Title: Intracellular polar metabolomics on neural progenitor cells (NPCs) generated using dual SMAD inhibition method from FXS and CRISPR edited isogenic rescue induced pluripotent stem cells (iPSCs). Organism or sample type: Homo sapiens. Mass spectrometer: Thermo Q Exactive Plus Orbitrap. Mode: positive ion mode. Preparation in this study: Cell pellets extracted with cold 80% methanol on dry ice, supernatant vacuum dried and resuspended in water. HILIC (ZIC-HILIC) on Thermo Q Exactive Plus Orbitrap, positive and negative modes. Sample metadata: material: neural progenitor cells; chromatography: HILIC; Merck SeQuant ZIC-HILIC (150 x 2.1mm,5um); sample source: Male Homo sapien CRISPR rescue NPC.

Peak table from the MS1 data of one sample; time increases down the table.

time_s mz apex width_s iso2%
794 118.082 8.0e4 33 -
794 142.106 5.7e4 211 -
794 131.101 4.4e4 19 -
794 268.118 4.4e4 12 -
794 130.123 3.5e4 12 -
794 333.169 3.1e4 13 -
796 710.363 5.0e4 12 -
796 161.071 3.9e4 43 -
796 205.086 3.5e4 22 -
796 171.138 3.4e4 23 -
797 91.055 1.0e5 23 -
797 123.060 5.0e4 28 -
797 172.169 4.8e4 58 -
797 360.858 3.3e4 12 -
799 195.088 3.3e4 10 -
800 150.077 1.5e5 41 -
800 828.255 1.1e5 10 -
800 147.092 4.1e4 32 -
800 75.094 4.1e4 83 -
802 164.930 3.4e4 35 -
803 166.064 5.0e4 28 -
803 178.086 4.0e4 19 -
805 206.067 4.3e4 38 -
805 109.101 3.5e4 16 -
805 180.066 2.8e4 17 -
806 209.149 4.4e4 51 -
806 128.082 4.2e4 20 -
806 128.143 4.2e4 91 -
807 89.073 4.3e4 87 -
807 136.056 3.9e4 22 -
807 227.102 3.7e4 22 -
809 123.058 1.0e5 7 -
809 118.082 8.1e4 48 -
810 828.421 6.6e4 26 -
810 351.937 4.7e4 22 -
810 118.092 3.8e4 10 -
810 277.061 3.1e4 9 -
812 360.150 4.4e4 29 -
812 147.149 3.2e4 14 -
812 223.107 3.0e4 16 -
815 365.207 3.8e4 17 -
815 200.058 3.8e4 33 -
815 201.160 3.5e4 17 -
815 142.142 3.5e4 17 -
815 174.149 3.1e4 22 -
816 212.105 5.2e4 58 -
816 216.087 3.2e4 33 -
818 215.158 5.1e4 75 -
818 117.139 4.4e4 83 -
818 268.186 3.6e4 14 -
818 173.201 3.5e4 29 -
819 120.066 5.0e4 81 -
819 148.087 3.6e4 23 -
819 195.088 3.4e4 28 -
820 706.367 9.1e4 20 -
820 124.112 4.5e4 36 -
820 195.076 3.3e4 10 -
822 621.443 6.0e4 13 -
822 394.884 5.3e4 129 -
822 147.084 3.5e4 9 -
822 156.065 3.4e4 16 -
822 377.926 3.4e4 13 -
823 268.119 5.4e4 29 -
823 128.090 4.3e4 45 -
823 206.102 4.2e4 71 -
825 710.506 5.1e4 7 -
825 279.101 4.0e4 14 -
825 109.101 3.7e4 23 -
826 178.072 5.7e4 75 -
826 201.972 4.0e4 57 -
826 117.066 4.0e4 49 -
826 163.144 3.5e4 71 -
828 112.040 4.4e4 85 -
829 152.107 3.9e4 17 -
831 617.822 7.9e4 52 -
831 126.128 3.9e4 14 -
831 105.111 3.6e4 9 -
832 509.006 4.2e4 52 -
832 142.026 3.6e4 41 -
834 122.086 4.5e4 23 -
834 178.086 3.5e4 23 -
834 147.092 3.3e4 14 -
835 705.938 7.0e4 26 -
835 148.087 4.1e4 20 -
836 292.186 3.8e4 20 -
836 85.029 3.4e4 14 -
836 222.181 3.4e4 38 -
838 706.224 8.9e4 17 -
838 200.058 4.5e4 46 -
838 240.142 3.4e4 25 -
839 91.055 9.5e4 25 -
839 621.443 4.8e4 13 -
839 180.138 4.4e4 26 -
841 148.116 4.5e4 128 -
841 360.149 4.3e4 20 -
841 621.318 4.2e4 14 -
844 618.072 1.3e5 14 -
844 105.106 3.8e4 36 -
844 210.133 3.2e4 19 -
844 412.895 2.8e4 9 -
845 706.368 7.8e4 17 -
845 88.079 6.5e4 20 -
845 268.118 5.2e4 16 -
845 123.060 5.1e4 25 -
845 212.105 4.9e4 45 -
845 215.094 3.8e4 12 -
845 192.098 3.7e4 33 -
845 128.090 3.6e4 19 -
845 188.139 3.5e4 32 -
845 294.202 3.3e4 23 -
845 133.086 2.9e4 9 -
845 173.201 2.8e4 7 -
847 74.099 6.6e4 23 -
847 101.116 4.9e4 141 -
847 122.078 3.9e4 35 -
847 73.077 3.1e4 39 -
848 118.083 6.7e4 33 -
848 122.086 5.4e4 19 -
848 264.191 3.9e4 29 -
848 150.055 3.1e4 9 -
848 154.123 3.1e4 14 -
849 709.647 7.8e4 46 -
849 710.506 5.5e4 19 -
849 75.058 4.4e4 64 -
849 116.144 3.7e4 10 -
849 155.990 3.4e4 14 -
849 147.055 3.3e4 33 -
851 118.082 8.1e4 48 -
851 248.113 5.1e4 183 -
851 81.070 4.0e4 36 -
851 136.056 3.8e4 9 -
852 617.697 6.9e4 13 -
852 87.045 5.1e4 136 -
852 178.086 4.0e4 88 -
852 147.084 3.6e4 20 -
854 827.753 5.2e4 42 -
854 208.133 3.6e4 17 -
855 133.079 4.0e4 43 -
855 142.134 4.0e4 16 -
857 184.097 4.1e4 25 -
857 279.101 3.8e4 46 -
857 248.078 3.7e4 26 -
857 160.116 3.6e4 23 -
857 163.123 3.4e4 13 -
858 123.059 4.7e4 23 -
858 161.071 4.1e4 16 -
858 285.200 3.6e4 49 -
858 317.934 3.6e4 28 -
860 268.118 4.4e4 16 -
860 483.992 3.0e4 10 -
861 109.101 4.2e4 26 -
861 177.957 4.0e4 9 -
861 174.076 3.6e4 19 -
861 212.087 3.5e4 26 -
862 365.207 4.4e4 78 -
862 216.087 3.3e4 14 -
862 140.997 3.2e4 23 -
862 123.080 3.1e4 9 -
862 182.118 3.0e4 17 -
864 268.092 3.9e4 17 -
864 253.147 3.4e4 10 -
864 205.086 3.3e4 10 -
867 621.443 4.5e4 26 -
867 222.181 4.2e4 75 -
867 185.165 3.8e4 46 -
867 178.035 3.7e4 28 -
868 174.160 5.0e4 164 -
868 152.082 4.7e4 70 -
868 340.267 3.5e4 25 -
868 207.017 3.3e4 12 -
868 125.060 3.1e4 28 -
868 259.957 2.9e4 13 -
870 183.079 4.6e4 49 -
870 195.088 4.4e4 29 -
870 174.112 3.4e4 19 -
871 706.081 1.3e5 7 -
871 180.044 4.2e4 85 -
873 617.822 7.9e4 26 -
874 621.568 5.6e4 9 -
874 108.081 3.2e4 14 -
876 122.086 4.2e4 12 -
876 152.107 3.9e4 23 -
876 150.027 3.0e4 16 -
877 162.112 2.8e5 6 -
877 177.102 2.7e5 6 -
877 156.042 2.3e5 6 -
877 250.093 1.7e5 7 -
877 164.118 1.4e5 10 -
877 176.118 1.4e5 6 -
877 91.055 1.1e5 38 -
877 118.082 8.5e4 19 -
877 334.960 4.4e4 32 -
877 192.102 3.7e4 16 -
877 219.105 3.5e4 16 -
878 710.506 4.7e4 16 -
878 148.087 3.5e4 13 -
880 164.930 4.6e4 101 -
880 234.185 4.4e4 45 -
880 150.055 2.9e4 12 -
881 210.133 4.1e4 35 -
